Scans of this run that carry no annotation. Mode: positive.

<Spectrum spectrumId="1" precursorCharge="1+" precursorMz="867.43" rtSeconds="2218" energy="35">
<mz_values>605.37 818.17 577.53 849.40 851.03 641.46 450.30 364.25 492.34 702.63 819.01 379.30 587.47 826.96 829.81 400.35</mz_values>
<intensity_values>100 25 22 8 8 7 6 5 4 4 4 3 3 2 2 2</intensity_values>
</Spectrum>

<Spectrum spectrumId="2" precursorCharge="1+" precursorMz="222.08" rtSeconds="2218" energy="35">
<mz_values>203.86 175.94 174.11</mz_values>
<intensity_values>100 28 12</intensity_values>
</Spectrum>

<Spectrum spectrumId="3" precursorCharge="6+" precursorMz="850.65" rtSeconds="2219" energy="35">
<mz_values>974.89 1960.76 1986.93 1979.74 1929.57 949.12 923.68 966.14 1803.24 1017.68 1870.11 929.07 903.56 826.32 971.26 949.75 1189.35 1882.53 809.33 830.80 812.62 1964.19 892.45 834.87 987.91 920.07 1927.60 814.30</mz_values>
<intensity_values>100 45 35 33 30 30 29 28 27 22 21 19 17 16 15 15 14 14 13 12 12 12 12 11 11 10 10 10</intensity_values>
</Spectrum>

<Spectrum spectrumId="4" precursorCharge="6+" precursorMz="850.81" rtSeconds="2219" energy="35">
<mz_values>974.91 1955.51 949.17 1980.65 945.84 1017.94 903.53 1991.30 1908.09 826.37 971.37 965.98 1942.75 778.06 1898.56 1919.36 1963.49 809.63 960.89 929.09 923.49 1917.03 975.74 989.60 990.39 831.17 808.76 924.59</mz_values>
<intensity_values>100 51 50 34 31 30 24 23 20 19 19 19 17 17 16 16 16 15 15 15 14 13 13 13 12 12 11 11</intensity_values>
</Spectrum>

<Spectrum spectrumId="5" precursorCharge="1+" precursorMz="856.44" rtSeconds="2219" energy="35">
<mz_values>644.41 645.45 643.58 710.52 711.51 611.48 709.79 693.40 612.42 594.39 496.55 497.35 610.41 694.39 839.43 498.24 840.44</mz_values>
<intensity_values>100 48 48 20 14 11 10 9 5 5 5 5 5 4 3 3 2</intensity_values>
</Spectrum>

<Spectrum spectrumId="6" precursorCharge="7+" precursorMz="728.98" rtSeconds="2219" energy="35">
<mz_values>812.80 714.40 809.57 1996.81 1980.50 1894.96 923.74 767.34 810.33 1884.69 892.63 880.57 1972.55 1987.85 886.27 654.70 791.58 692.06 856.98 711.07 800.49 512.01 829.32 1966.66 719.78 881.36 903.64 835.06</mz_values>
<intensity_values>100 62 41 36 34 34 33 30 28 26 21 19 19 16 15 14 14 14 13 13 13 12 12 12 12 11 11 11</intensity_values>
</Spectrum>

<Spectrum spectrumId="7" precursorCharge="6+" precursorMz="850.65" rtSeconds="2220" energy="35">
<mz_values>974.89 966.12 971.52 949.10 903.54 1938.03 808.99 923.48 1017.79 835.05 1984.78 814.58 826.59 949.80 929.27 885.80 960.37 945.75 777.84 942.20 812.59 1011.04 725.08 924.34 1994.08 829.93 989.93 1953.45</mz_values>
<intensity_values>100 43 30 30 29 29 25 22 21 21 18 18 16 15 14 13 13 13 13 12 12 12 12 11 10 10 10 9</intensity_values>
</Spectrum>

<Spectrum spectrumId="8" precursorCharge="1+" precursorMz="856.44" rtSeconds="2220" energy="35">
<mz_values>644.39 643.46 645.49 710.40 611.35 711.39 693.34 610.45 497.35 709.57 496.27 694.36 594.46 822.32 839.64 692.40 498.39 575.34 612.50 576.48</mz_values>
<intensity_values>100 50 34 18 12 11 9 7 6 5 5 4 3 3 3 3 3 3 3 2</intensity_values>
</Spectrum>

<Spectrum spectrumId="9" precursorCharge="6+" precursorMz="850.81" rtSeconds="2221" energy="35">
<mz_values>1986.86 975.02 949.25 1990.82 965.97 1927.38 1965.19 945.63 971.24 826.57 923.50 812.65 1969.19 1018.02 903.41 1997.34 892.48 831.10 802.45 924.30 834.56 808.19 1011.08 966.64 805.45 946.43 1981.64 1117.70</mz_values>
<intensity_values>100 43 25 14 13 12 12 11 10 10 9 9 9 8 8 8 8 7 6 6 6 6 6 6 6 6 6 6</intensity_values>
</Spectrum>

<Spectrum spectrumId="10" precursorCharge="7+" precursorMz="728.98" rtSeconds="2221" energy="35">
<mz_values>1992.41 1984.00 1918.33 1926.74 1933.86 1997.06 1973.26 1995.63 714.39 1851.26 1999.39 892.47 1958.77 1981.72 1950.52 923.51 812.68 1971.88 1993.99 1928.79 1987.91 1878.86 708.57 767.37 1961.83 783.34 809.22 1988.56</mz_values>
<intensity_values>100 54 34 29 24 23 20 16 15 13 12 11 11 9 9 8 7 6 6 6 6 6 5 5 5 4 4 4</intensity_values>
</Spectrum>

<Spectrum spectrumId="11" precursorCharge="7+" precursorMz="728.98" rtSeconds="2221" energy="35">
<mz_values>812.68 714.18 1920.70 1999.78 809.78 767.31 903.41 1932.11 892.59 1953.92 1950.29 1979.93 805.03 714.86 881.00 1990.55 708.50 834.87 791.57 1986.14 788.37 692.75 759.17 1991.55 829.07 710.64 809.00 814.41</mz_values>
<intensity_values>100 72 51 42 40 39 36 36 30 29 27 24 24 23 23 23 22 20 20 20 19 18 18 17 17 17 16 16</intensity_values>
</Spectrum>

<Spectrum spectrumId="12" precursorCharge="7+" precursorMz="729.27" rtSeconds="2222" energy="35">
<mz_values>1987.14 812.66 1993.62 1973.53 1909.48 1925.20 714.18 892.58 1996.32 1996.95 714.94 1962.43 1812.28 1983.18 767.40 809.67 1960.36 1930.53 1967.14 1955.09 923.41 805.30 692.95 1828.70 834.98 949.38 880.61 792.02</mz_values>
<intensity_values>100 74 61 35 34 29 27 27 25 25 20 20 19 18 17 17 16 14 13 13 11 11 11 11 10 9 9 9</intensity_values>
</Spectrum>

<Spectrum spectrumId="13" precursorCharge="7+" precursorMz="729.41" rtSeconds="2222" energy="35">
<mz_values>1868.63 812.65 1926.21 1969.48 714.17 1963.33 1989.11 1999.52 809.73 1909.03 708.60 826.66 903.62 705.87 1978.86 1911.71 767.21 892.81 791.36 805.30 692.93 1904.07 880.71 710.72 714.99 1902.87 1981.70 802.43</mz_values>
<intensity_values>100 93 86 74 65 62 56 54 47 36 35 31 30 27 27 26 26 23 22 22 21 21 21 20 19 19 19 18</intensity_values>
</Spectrum>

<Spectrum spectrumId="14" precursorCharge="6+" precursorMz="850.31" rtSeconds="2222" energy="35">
<mz_values>1954.75 975.38 974.77 1981.03 1894.43 1912.87 971.57 949.36 1935.13 1995.67 1954.00 826.65 1018.32 966.38 903.52 923.42 1017.46 1998.59 724.97 989.65 904.46 1990.34 945.55 961.05 838.28 1937.39 912.96 946.32</mz_values>
<intensity_values>100 98 97 74 67 59 59 42 42 40 38 37 35 34 32 32 30 28 24 21 19 18 17 16 16 15 15 15</intensity_values>
</Spectrum>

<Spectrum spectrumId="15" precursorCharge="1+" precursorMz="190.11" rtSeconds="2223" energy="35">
<mz_values>171.89 144.01</mz_values>
<intensity_values>100 34</intensity_values>
</Spectrum>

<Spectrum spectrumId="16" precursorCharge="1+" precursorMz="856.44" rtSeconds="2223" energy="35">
<mz_values>644.41 645.37 643.39 710.51 711.46 611.40 612.57 709.56 610.35 693.40 692.68 497.46 694.50 594.35 397.23 840.45 839.37 496.29 398.40</mz_values>
<intensity_values>100 37 32 16 10 9 5 5 5 4 3 3 3 3 3 3 2 2 2</intensity_values>
</Spectrum>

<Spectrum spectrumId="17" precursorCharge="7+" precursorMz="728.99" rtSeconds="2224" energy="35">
<mz_values>1990.65 812.77 1943.08 714.53 1947.93 1923.78 1870.92 1878.48 1864.65 923.65 892.73 783.03 809.73 791.36 767.23 713.85 1954.20 1975.05 692.77 708.90 834.99 1907.85 706.02 903.05 710.87 1967.63 1930.62 1895.19</mz_values>
<intensity_values>100 98 65 31 30 29 28 24 23 23 22 22 21 21 20 20 19 19 17 16 15 15 14 13 13 13 12 12</intensity_values>
</Spectrum>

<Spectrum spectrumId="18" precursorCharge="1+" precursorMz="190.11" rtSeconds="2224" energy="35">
<mz_values>171.98 143.96</mz_values>
<intensity_values>100 34</intensity_values>
</Spectrum>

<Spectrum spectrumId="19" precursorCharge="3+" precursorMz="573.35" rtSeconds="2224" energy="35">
<mz_values>739.34 667.55 810.57 740.17 405.92 811.57 668.58 908.59 561.91 242.07 604.80 909.70 550.46 225.06 406.93 713.58 536.12 455.17 530.13 493.10</mz_values>
<intensity_values>100 24 22 19 17 10 8 7 6 5 4 4 4 3 3 3 2 2 2 2</intensity_values>
</Spectrum>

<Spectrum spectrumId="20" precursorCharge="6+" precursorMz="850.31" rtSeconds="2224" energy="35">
<mz_values>974.98 949.66 1958.39 1996.88 966.20 971.44 1992.47 1962.83 1899.42 1977.59 826.55 1959.85 829.45 928.97 835.11 961.01 1942.29 946.02 1987.74 948.84 1010.80 812.50 1916.23 903.41 1017.65 814.47 1987.00 1989.11</mz_values>
<intensity_values>100 42 41 37 32 29 28 23 23 22 21 20 19 18 17 17 17 17 17 16 16 16 15 14 13 12 12 12</intensity_values>
</Spectrum>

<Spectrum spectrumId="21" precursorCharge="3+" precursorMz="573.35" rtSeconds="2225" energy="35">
<mz_values>739.28 810.61 667.50 405.93 604.74 740.14 811.60 908.64 668.64 493.14 242.03 561.97 688.05 462.48 909.69 713.34 455.08 529.88 541.17</mz_values>
<intensity_values>100 25 20 17 9 9 8 8 7 6 4 4 3 3 3 2 2 2 2</intensity_values>
</Spectrum>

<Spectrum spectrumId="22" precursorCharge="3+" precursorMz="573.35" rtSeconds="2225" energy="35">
<mz_values>739.33 810.57 667.58 406.01 740.24 811.60 668.58 605.00 908.58 493.25 242.18 909.68 225.10 455.21 550.39 713.43 462.50 561.88 529.84</mz_values>
<intensity_values>100 22 21 21 18 12 8 7 6 5 4 4 3 3 3 3 2 2 2</intensity_values>
</Spectrum>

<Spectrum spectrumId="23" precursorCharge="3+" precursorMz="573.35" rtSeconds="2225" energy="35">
<mz_values>739.36 810.57 667.53 405.98 811.53 562.01 604.89 493.31 908.67 242.14 462.51 668.62 530.23 909.72 225.07 550.64</mz_values>
<intensity_values>100 23 21 17 7 6 6 5 5 4 3 3 3 3 2 2</intensity_values>
</Spectrum>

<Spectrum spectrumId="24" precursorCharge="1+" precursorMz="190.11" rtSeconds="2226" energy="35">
<mz_values>171.89 144.01</mz_values>
<intensity_values>100 34</intensity_values>
</Spectrum>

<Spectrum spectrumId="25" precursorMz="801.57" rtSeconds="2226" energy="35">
<mz_values>792.33 728.70 783.55 777.59 732.38 781.63 762.46 787.62 738.64</mz_values>
<intensity_values>100 34 32 32 29 28 26 25 25</intensity_values>
</Spectrum>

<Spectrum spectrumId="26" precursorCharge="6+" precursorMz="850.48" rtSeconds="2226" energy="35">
<mz_values>974.84 1960.90 949.15 1976.70 1965.88 1914.69 1944.79 826.46 903.49 923.58 1953.31 1964.33 945.73 971.19 965.82 960.50 808.77 809.56 1994.00 1942.51 892.27 1017.85 777.98 834.92 791.95 1775.30 814.59 938.29</mz_values>
<intensity_values>100 95 49 49 38 34 32 29 28 28 27 27 23 22 22 21 19 15 15 15 13 13 12 12 12 11 11 10</intensity_values>
</Spectrum>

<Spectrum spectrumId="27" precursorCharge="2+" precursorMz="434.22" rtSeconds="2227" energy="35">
<mz_values>605.37 263.14 606.49 321.35 360.94 425.56 411.32 720.40 312.80 513.39 577.50 355.46 411.97 264.15 587.37 468.25 337.23 450.29 702.43 400.29 382.39</mz_values>
<intensity_values>100 45 26 23 17 16 12 6 6 5 5 4 3 3 3 3 3 2 2 2 2</intensity_values>
</Spectrum>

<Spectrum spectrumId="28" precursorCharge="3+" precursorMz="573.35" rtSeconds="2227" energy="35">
<mz_values>739.07 739.72 667.53 810.52 405.82 908.59 493.22 811.56 668.62 242.04 604.70 406.51 561.96 225.08 713.52 536.05 923.68 730.43 530.03 550.62 462.43 909.77 389.47 554.46 440.97 454.94 549.85 795.00</mz_values>
<intensity_values>100 86 37 36 24 14 12 11 10 9 8 7 6 5 4 4 3 3 3 3 3 3 3 3 3 3 3 2</intensity_values>
</Spectrum>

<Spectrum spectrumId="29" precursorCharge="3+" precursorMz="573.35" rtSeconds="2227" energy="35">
<mz_values>739.78 739.08 810.53 667.56 405.99 908.60 811.56 668.49 493.35 562.18 909.63 242.13 604.58 225.03 530.07 812.59 550.52 605.27 462.45 1668.39 713.03 923.66 454.87 730.15 713.75 535.87 461.37</mz_values>
<intensity_values>100 88 38 36 28 16 13 12 10 7 7 6 5 4 4 4 4 4 3 3 3 3 3 2 2 2 2</intensity_values>
</Spectrum>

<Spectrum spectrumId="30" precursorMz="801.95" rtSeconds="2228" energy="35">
<mz_values>792.29 781.12 738.50 783.59 786.02 735.20 762.71 698.88 765.04 787.80 720.80</mz_values>
<intensity_values>100 73 64 56 55 51 50 46 43 35 35</intensity_values>
</Spectrum>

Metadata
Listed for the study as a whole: food metagenome, blank sample
Acquired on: LTQ-FT (Thermo Fisher Scientific)
Sample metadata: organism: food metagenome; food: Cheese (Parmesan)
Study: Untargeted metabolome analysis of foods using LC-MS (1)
